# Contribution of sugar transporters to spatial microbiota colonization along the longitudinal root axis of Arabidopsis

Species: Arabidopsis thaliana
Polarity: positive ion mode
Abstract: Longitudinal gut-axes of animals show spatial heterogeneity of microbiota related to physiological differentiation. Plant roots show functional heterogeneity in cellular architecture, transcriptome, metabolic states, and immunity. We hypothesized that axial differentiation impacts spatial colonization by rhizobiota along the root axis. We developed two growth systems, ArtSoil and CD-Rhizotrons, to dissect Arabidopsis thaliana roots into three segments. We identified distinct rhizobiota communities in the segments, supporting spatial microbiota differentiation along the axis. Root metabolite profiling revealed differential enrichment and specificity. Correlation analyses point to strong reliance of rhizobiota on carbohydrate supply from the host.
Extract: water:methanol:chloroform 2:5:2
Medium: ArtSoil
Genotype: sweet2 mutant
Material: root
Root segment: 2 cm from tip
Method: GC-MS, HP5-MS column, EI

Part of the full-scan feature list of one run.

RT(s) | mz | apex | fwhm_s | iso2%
391 | 102.0 | 2.2e3 | 2 | -
393 | 173.0 | 1.8e3 | 2 | -
394 | 154.0 | 1.1e4 | 1 | -
394 | 155.0 | 2.2e3 | 2 | -
396 | 144.0 | 2.2e3 | 2 | -
397 | 145.1 | 1.2e4 | 1 | -
397 | 117.0 | 1.1e4 | 2 | -
397 | 159.0 | 1.0e4 | 1 | -
397 | 129.0 | 8.1e3 | 2 | -
397 | 143.0 | 6.9e3 | 2 | -
397 | 109.1 | 4.9e3 | 2 | -
397 | 160.0 | 4.7e3 | 1 | -
397 | 111.0 | 4.3e3 | 2 | -
397 | 67.0 | 3.0e3 | 4 | -
397 | 115.0 | 6.7e3 | 2 | -
397 | 173.0 | 3.4e3 | 1 | -
397 | 95.0 | 2.2e3 | 2 | -
397 | 113.1 | 1.2e4 | 2 | -
397 | 70.1 | 1.1e4 | 2 | -
397 | 84.1 | 1.0e4 | 2 | -
397 | 99.1 | 3.5e3 | 2 | -
398 | 112.0 | 3.0e3 | 2 | -
398 | 98.0 | 2.9e3 | 2 | -
398 | 170.1 | 1.9e3 | 2 | -
400 | 244.0 | 7.2e3 | 1 | 7
400 | 151.0 | 4.7e3 | 1 | -
400 | 152.0 | 1.8e3 | 1 | -
400 | 274.0 | 1.6e3 | 1 | -
400 | 89.0 | 3.5e3 | 2 | -
400 | 61.0 | 3.2e3 | 3 | -
400 | 111.0 | 2.2e3 | 2 | -
400 | 83.0 | 2.0e3 | 2 | -
400 | 112.1 | 2.9e3 | 2 | -
401 | 101.9 | 2.3e3 | 2 | -
401 | 114.0 | 2.2e3 | 2 | -
401 | 190.1 | 1.0e4 | 1 | -
401 | 100.0 | 6.6e3 | 2 | -
401 | 191.1 | 3.4e3 | 2 | -
401 | 218.1 | 5.4e3 | 1 | 10
401 | 128.0 | 3.0e3 | 2 | -
401 | 94.0 | 2.9e3 | 2 | -
401 | 71.1 | 1.3e4 | 2 | -
401 | 85.1 | 7.6e3 | 2 | -
401 | 84.0 | 4.0e3 | 2 | -
401 | 204.0 | 3.2e3 | 2 | -
401 | 113.0 | 2.4e3 | 2 | -
406 | 71.1 | 6.7e3 | 2 | -
406 | 66.9 | 1.8e3 | 2 | -
406 | 155.0 | 1.6e3 | 2 | -
409 | 183.0 | 1.8e3 | 2 | -
410 | 198.0 | 2.1e3 | 2 | -
411 | 214.0 | 6.5e3 | 2 | 6
411 | 120.0 | 2.5e3 | 2 | -
411 | 221.0 | 3.6e3 | 2 | 19
411 | 225.0 | 7.1e3 | 1 | 16
411 | 155.0 | 6.5e3 | 2 | 11
411 | 240.0 | 6.3e3 | 2 | 12
411 | 332.0 | 4.3e3 | 2 | 14
411 | 278.1 | 3.4e3 | 1 | 14
411 | 205.0 | 3.3e3 | 1 | -
411 | 103.0 | 7.5e3 | 2 | -
411 | 105.0 | 5.3e3 | 2 | -
411 | 176.0 | 3.2e3 | 1 | -
411 | 104.0 | 2.6e3 | 2 | -
412 | 204.0 | 4.9e3 | 1 | -
412 | 126.1 | 1.5e4 | 2 | -
412 | 96.1 | 1.2e4 | 1 | -
412 | 81.1 | 9.8e3 | 2 | -
412 | 122.1 | 9.6e3 | 1 | -
412 | 67.0 | 9.0e3 | 2 | -
412 | 123.1 | 7.6e3 | 1 | -
412 | 80.1 | 7.4e3 | 2 | -
412 | 94.1 | 6.5e3 | 1 | -
412 | 112.0 | 4.2e3 | 1 | -
412 | 68.1 | 3.9e3 | 2 | -
412 | 101.0 | 3.9e3 | 2 | -
412 | 114.0 | 2.9e3 | 2 | -
412 | 109.0 | 2.6e3 | 2 | -
412 | 82.1 | 1.4e4 | 2 | -
412 | 124.1 | 1.0e4 | 1 | -
412 | 95.1 | 8.5e3 | 1 | -
412 | 138.1 | 8.3e3 | 1 | -
412 | 141.1 | 7.7e3 | 1 | -
412 | 111.1 | 5.5e3 | 2 | -
412 | 108.1 | 4.9e3 | 2 | -
412 | 93.0 | 4.1e3 | 2 | -
412 | 121.0 | 3.0e3 | 2 | -
412 | 113.0 | 2.6e3 | 2 | -
412 | 65.0 | 2.2e3 | 2 | -
415 | 207.0 | 5.2e3 | 2 | 16
415 | 265.0 | 3.4e3 | 1 | -
415 | 248.9 | 2.7e3 | 1 | 23
415 | 325.1 | 8.5e3 | 1 | 20
415 | 228.1 | 4.0e3 | 1 | 7
415 | 129.0 | 2.0e3 | 3 | -
416 | 121.0 | 2.6e3 | 2 | -
416 | 82.1 | 1.2e4 | 1 | -
416 | 124.1 | 9.7e3 | 2 | -
416 | 81.1 | 9.6e3 | 2 | -
416 | 80.0 | 7.3e3 | 2 | -
416 | 123.1 | 6.9e3 | 1 | -
416 | 111.1 | 4.8e3 | 1 | -
416 | 108.0 | 4.7e3 | 2 | -
416 | 93.0 | 3.7e3 | 2 | -
416 | 101.0 | 3.1e3 | 2 | -
416 | 139.1 | 1.5e4 | 1 | -
416 | 96.1 | 1.2e4 | 1 | -
416 | 138.1 | 8.8e3 | 1 | -
416 | 67.0 | 8.1e3 | 2 | -
416 | 122.1 | 7.9e3 | 1 | -
416 | 95.1 | 7.3e3 | 2 | -
416 | 141.1 | 6.8e3 | 1 | -
416 | 94.0 | 6.5e3 | 1 | -
416 | 112.0 | 4.4e3 | 2 | -
416 | 121.1 | 3.0e3 | 2 | -
416 | 140.1 | 2.9e3 | 2 | -
416 | 65.0 | 2.1e3 | 2 | -
418 | 182.0 | 2.6e3 | 2 | -
418 | 251.1 | 1.2e4 | 2 | 8
418 | 113.0 | 8.1e3 | 2 | -
419 | 161.0 | 2.4e3 | 2 | -
419 | 120.0 | 2.4e3 | 3 | -
419 | 196.0 | 1.8e3 | 2 | -
419 | 167.0 | 1.7e3 | 2 | -
419 | 171.0 | 9.2e3 | 2 | -
419 | 68.0 | 7.2e3 | 2 | -
419 | 212.1 | 6.6e3 | 2 | -
419 | 156.0 | 4.4e3 | 2 | 29
419 | 114.0 | 4.4e3 | 2 | -
419 | 99.0 | 3.1e3 | 2 | -
419 | 195.0 | 2.9e3 | 2 | -
419 | 112.0 | 2.9e3 | 2 | -
419 | 144.0 | 1.8e3 | 2 | -
419 | 210.0 | 8.6e3 | 2 | -
419 | 109.0 | 5.6e3 | 2 | -
419 | 220.0 | 3.2e3 | 2 | -
419 | 206.0 | 1.6e3 | 2 | -
420 | 102.0 | 2.9e3 | 3 | -
420 | 219.0 | 2.1e3 | 2 | -
420 | 190.0 | 3.5e3 | 2 | -
420 | 145.0 | 2.1e3 | 1 | -
420 | 173.0 | 1.9e3 | 1 | -
420 | 204.0 | 1.7e3 | 2 | -
422 | 125.0 | 4.6e3 | 1 | -
422 | 169.0 | 3.2e3 | 2 | -
422 | 205.0 | 2.2e3 | 2 | -
422 | 221.1 | 3.8e3 | 1 | 11
422 | 162.0 | 1.8e3 | 1 | -
422 | 225.0 | 3.7e3 | 1 | -
424 | 151.1 | 2.9e3 | 2 | -
424 | 150.0 | 7.4e3 | 2 | -
424 | 121.9 | 2.2e3 | 2 | -
424 | 92.0 | 1.9e3 | 2 | -
427 | 144.0 | 1.5e4 | 2 | -
427 | 71.1 | 1.3e4 | 2 | -
427 | 158.0 | 1.1e4 | 1 | -
427 | 188.0 | 1.1e4 | 2 | -
427 | 85.1 | 8.8e3 | 2 | -
427 | 99.1 | 7.7e3 | 2 | -
427 | 113.0 | 6.1e3 | 2 | -
427 | 151.0 | 5.8e3 | 2 | -
427 | 114.0 | 5.6e3 | 2 | -
427 | 189.0 | 5.5e3 | 1 | -
427 | 128.0 | 2.2e3 | 2 | -
427 | 137.0 | 1.8e3 | 1 | -
427 | 176.0 | 1.0e4 | 2 | -
427 | 143.0 | 5.9e3 | 3 | -
427 | 129.0 | 3.7e3 | 2 | -
428 | 177.0 | 4.1e3 | 2 | -
429 | 81.0 | 4.7e3 | 2 | -
429 | 153.9 | 2.0e3 | 2 | -
429 | 170.0 | 1.6e3 | 2 | -
429 | 111.0 | 3.8e3 | 1 | -
429 | 250.9 | 2.4e3 | 1 | -
429 | 323.0 | 2.2e3 | 1 | -
429 | 339.0 | 3.2e3 | 1 | 23
429 | 248.9 | 2.2e3 | 1 | -
429 | 192.9 | 1.9e3 | 2 | -
430 | 142.0 | 8.9e3 | 2 | -
430 | 113.1 | 7.6e3 | 2 | -
430 | 84.0 | 3.1e3 | 2 | -
430 | 112.0 | 2.9e3 | 2 | -
430 | 98.0 | 2.9e3 | 2 | -
432 | 71.1 | 1.5e4 | 2 | -
432 | 101.0 | 6.3e3 | 2 | -
432 | 129.0 | 4.2e3 | 2 | -
432 | 116.0 | 3.8e3 | 1 | -
432 | 173.0 | 3.4e3 | 1 | -
432 | 160.0 | 2.0e3 | 2 | -
432 | 111.0 | 3.6e3 | 2 | -
436 | 188.1 | 1.8e3 | 2 | -
436 | 165.0 | 2.0e3 | 2 | -
436 | 170.0 | 1.8e3 | 2 | -
436 | 146.1 | 3.6e3 | 2 | -
437 | 167.1 | 1.8e3 | 2 | -
437 | 355.0 | 6.2e3 | 2 | 21
437 | 152.0 | 5.6e3 | 2 | 10
437 | 267.0 | 5.2e3 | 1 | 19
437 | 140.0 | 1.6e3 | 2 | -
439 | 71.1 | 9.7e3 | 2 | -
